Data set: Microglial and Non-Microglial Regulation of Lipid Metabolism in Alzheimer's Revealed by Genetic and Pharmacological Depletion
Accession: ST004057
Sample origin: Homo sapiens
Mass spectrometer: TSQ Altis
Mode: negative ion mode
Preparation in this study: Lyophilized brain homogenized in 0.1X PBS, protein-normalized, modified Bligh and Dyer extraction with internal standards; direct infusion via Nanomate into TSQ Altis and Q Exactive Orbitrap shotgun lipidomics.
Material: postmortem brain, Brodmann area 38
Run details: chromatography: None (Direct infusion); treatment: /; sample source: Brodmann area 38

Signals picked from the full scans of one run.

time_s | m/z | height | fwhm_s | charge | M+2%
24 | 850.3 | 8.4e4 | 11 | - | -
24 | 811.9 | 8.4e4 | 6 | - | -
24 | 909.7 | 6.9e4 | 22 | - | -
24 | 898.2 | 5.6e4 | 9 | - | -
24 | 967.3 | 5.4e4 | 6 | - | -
25 | 863.7 | 1.2e5 | 27 | - | -
25 | 941.2 | 8.2e4 | 4 | - | -
25 | 856.9 | 7.4e4 | 5 | - | -
25 | 757.2 | 7.4e4 | 11 | - | -
25 | 901.1 | 5.9e4 | 7 | - | -
25 | 869.6 | 5.5e4 | 13 | - | -
25 | 648.0 | 4.7e4 | 14 | - | -
26 | 718.7 | 1.5e5 | 10 | - | -
26 | 903.8 | 9.2e4 | 14 | - | -
26 | 825.6 | 8.8e4 | 17 | - | -
26 | 606.3 | 7.5e4 | 9 | - | -
26 | 692.8 | 7.4e4 | 22 | - | -
26 | 656.2 | 6.3e4 | 15 | - | -
26 | 963.1 | 6.1e4 | 5 | 1 | -
26 | 695.9 | 5.9e4 | 6 | - | -
26 | 643.9 | 5.6e4 | 10 | - | -
26 | 625.9 | 5.5e4 | 12 | - | -
26 | 981.3 | 4.3e4 | 6 | - | -
26 | 761.4 | 8.9e4 | 8 | - | -
26 | 954.6 | 7.1e4 | 18 | - | -
26 | 851.7 | 6.7e4 | 15 | - | -
26 | 928.2 | 6.5e4 | 8 | - | -
26 | 975.2 | 6.1e4 | 30 | - | -
26 | 613.6 | 6.1e4 | 28 | - | -
26 | 640.1 | 5.4e4 | 16 | - | -
26 | 671.6 | 5.3e4 | 6 | - | -
27 | 988.9 | 7.4e4 | 10 | - | -
27 | 782.2 | 6.9e4 | 8 | - | -
27 | 979.5 | 6.0e4 | 7 | - | -
27 | 870.0 | 6.0e4 | 6 | - | -
27 | 910.3 | 5.7e4 | 7 | - | -
27 | 640.5 | 5.4e4 | 6 | - | -
27 | 988.2 | 5.3e4 | 4 | - | -
28 | 921.9 | 7.4e4 | 36 | - | -
28 | 817.1 | 7.1e4 | 8 | - | -
28 | 948.5 | 6.6e4 | 10 | - | -
28 | 663.0 | 6.5e4 | 14 | - | -
28 | 935.3 | 6.3e4 | 12 | - | -
28 | 735.4 | 6.0e4 | 6 | - | -
28 | 803.9 | 5.4e4 | 6 | - | -
29 | 815.0 | 8.7e4 | 10 | - | -
29 | 896.9 | 7.8e4 | 13 | - | -
29 | 721.3 | 7.4e4 | 10 | - | -
29 | 734.5 | 7.3e4 | 25 | - | -
29 | 604.6 | 7.2e4 | 18 | - | -
29 | 632.6 | 7.1e4 | 13 | - | -
29 | 637.2 | 6.2e4 | 20 | - | -
29 | 992.1 | 6.1e4 | 6 | - | -
29 | 853.4 | 5.9e4 | 9 | - | -
29 | 976.7 | 5.7e4 | 8 | - | -
29 | 629.3 | 5.5e4 | 10 | - | -
29 | 641.7 | 5.0e4 | 9 | - | -
30 | 927.6 | 9.7e4 | 3 | - | -
30 | 697.1 | 6.7e4 | 14 | - | -
30 | 982.6 | 6.4e4 | 7 | - | -
30 | 637.8 | 5.9e4 | 11 | - | -
30 | 912.5 | 5.6e4 | 8 | - | -
30 | 631.8 | 5.6e4 | 4 | - | -
30 | 606.8 | 5.2e4 | 10 | - | -
30 | 832.3 | 9.1e4 | 7 | - | -
30 | 906.4 | 8.6e4 | 14 | - | -
30 | 933.2 | 7.4e4 | 8 | - | -
30 | 925.1 | 6.8e4 | 10 | - | -
30 | 950.1 | 6.0e4 | 35 | - | -
30 | 651.5 | 5.8e4 | 18 | - | -
30 | 930.2 | 5.3e4 | 9 | - | -
31 | 818.9 | 1.3e5 | 4 | - | -
31 | 815.8 | 8.5e4 | 22 | - | -
31 | 674.4 | 7.5e4 | 7 | - | -
31 | 954.0 | 7.0e4 | 19 | - | -
31 | 958.5 | 6.6e4 | 10 | - | -
31 | 978.5 | 6.6e4 | 19 | - | -
32 | 689.4 | 1.1e5 | 7 | - | -
32 | 645.3 | 8.2e4 | 27 | - | -
32 | 653.9 | 8.1e4 | 10 | - | -
32 | 864.0 | 7.5e4 | 3 | - | -
32 | 873.7 | 7.0e4 | 14 | - | -
32 | 876.2 | 6.3e4 | 14 | - | -
32 | 948.1 | 6.0e4 | 4 | - | -
32 | 624.0 | 5.7e4 | 34 | - | -
32 | 670.8 | 5.7e4 | 22 | - | -
32 | 622.2 | 5.6e4 | 12 | - | -
33 | 784.1 | 8.1e4 | 4 | - | -
33 | 977.1 | 7.2e4 | 18 | - | -
33 | 669.4 | 6.6e4 | 22 | - | -
33 | 940.6 | 6.0e4 | 26 | - | -
33 | 931.0 | 5.9e4 | 6 | - | -
33 | 999.4 | 5.6e4 | 10 | - | -
33 | 989.4 | 5.1e4 | 9 | - | -
33 | 635.7 | 5.0e4 | 30 | - | -
33 | 625.0 | 4.8e4 | 7 | - | -
34 | 825.4 | 8.3e4 | 6 | - | -
34 | 936.5 | 7.0e4 | 10 | - | -
34 | 983.6 | 6.8e4 | 11 | - | -
34 | 612.6 | 6.8e4 | 5 | - | -
